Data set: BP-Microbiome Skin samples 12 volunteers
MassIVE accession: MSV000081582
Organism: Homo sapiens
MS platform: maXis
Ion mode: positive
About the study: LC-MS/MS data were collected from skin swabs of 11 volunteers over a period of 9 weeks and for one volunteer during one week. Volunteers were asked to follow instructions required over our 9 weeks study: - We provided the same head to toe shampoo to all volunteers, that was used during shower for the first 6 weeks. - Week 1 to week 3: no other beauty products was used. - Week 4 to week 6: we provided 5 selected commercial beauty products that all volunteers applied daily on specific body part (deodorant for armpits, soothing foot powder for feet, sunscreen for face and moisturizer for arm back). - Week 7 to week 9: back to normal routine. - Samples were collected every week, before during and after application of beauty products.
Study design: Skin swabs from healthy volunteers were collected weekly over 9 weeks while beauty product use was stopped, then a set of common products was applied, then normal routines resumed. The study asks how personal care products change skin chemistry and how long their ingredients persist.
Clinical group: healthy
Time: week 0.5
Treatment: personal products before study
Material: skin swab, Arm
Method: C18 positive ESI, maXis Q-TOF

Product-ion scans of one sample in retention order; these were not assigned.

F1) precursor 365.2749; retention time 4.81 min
240.2381|999
151.0848|969
348.3271|954
349.2192|925
91.0531|910
100.1155|910
257.0135|880
347.0149|880
84.0766|865
122.0380|865
307.8510|850
121.0408|805
244.0040|790
121.0977|745

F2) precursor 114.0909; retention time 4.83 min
114.0917|999
93.1443|123

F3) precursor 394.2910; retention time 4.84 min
296.1785|999
162.1041|954
333.1985|940
104.0748|926
335.2170|837
116.0629|822
243.1607|822
392.1848|822
255.1658|793
175.1066|779
394.2964|764
160.0931|749
131.0788|734
248.1209|734

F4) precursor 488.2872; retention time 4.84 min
227.1304|999
486.3420|717
233.1537|683
486.2958|649
471.2951|589
225.1461|580
452.2264|580
127.1081|529
209.1257|512
227.0623|512
245.1395|512
454.3596|504
183.1036|495
241.1437|495

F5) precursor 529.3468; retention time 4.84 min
529.3474|999
527.3260|775
140.1457|603
165.0841|603
177.1142|594
373.2424|560
191.0730|551
126.0993|534
472.3401|534
211.1741|526
445.2569|526
147.0031|517
147.0344|517
228.0789|517

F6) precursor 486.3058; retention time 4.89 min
453.2433|999
228.1388|785
155.0944|642
121.1001|555
424.2345|539
433.2312|523
393.1260|500
149.0201|476
124.0759|468
251.1046|468
182.1444|460
204.1981|444
135.1106|436
261.1065|436

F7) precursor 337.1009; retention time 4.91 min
337.1022|999
125.0587|455
319.2172|446
275.1974|419
306.9903|410
277.0407|401
256.1062|384
273.0941|384
246.9819|348
288.1453|321
297.0990|312
319.2669|285

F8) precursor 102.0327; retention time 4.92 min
88.0211|999
97.0266|762
79.0149|453

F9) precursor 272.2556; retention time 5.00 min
272.2579|999
104.0666|821
111.0593|593
255.1563|415
233.0869|406
237.1716|288
235.2102|186

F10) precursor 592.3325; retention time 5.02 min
399.2454|999
227.1285|951
557.2861|769
539.2764|666
560.3090|579
357.1724|563
89.0591|547
444.7736|507
337.1613|491
185.1398|484
439.2691|484
331.2183|468
269.1772|460
179.0903|452

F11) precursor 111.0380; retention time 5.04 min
99.0107|999
87.0000|948
92.9850|822
97.0268|519
79.0166|278

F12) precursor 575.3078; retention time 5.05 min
557.3030|999
439.2418|651
485.1884|641
117.0887|632
416.2992|623
173.1205|559
377.2004|550
245.1308|532
344.2286|532
503.3349|513
287.1608|486
368.9793|486
540.3062|486
228.1366|467
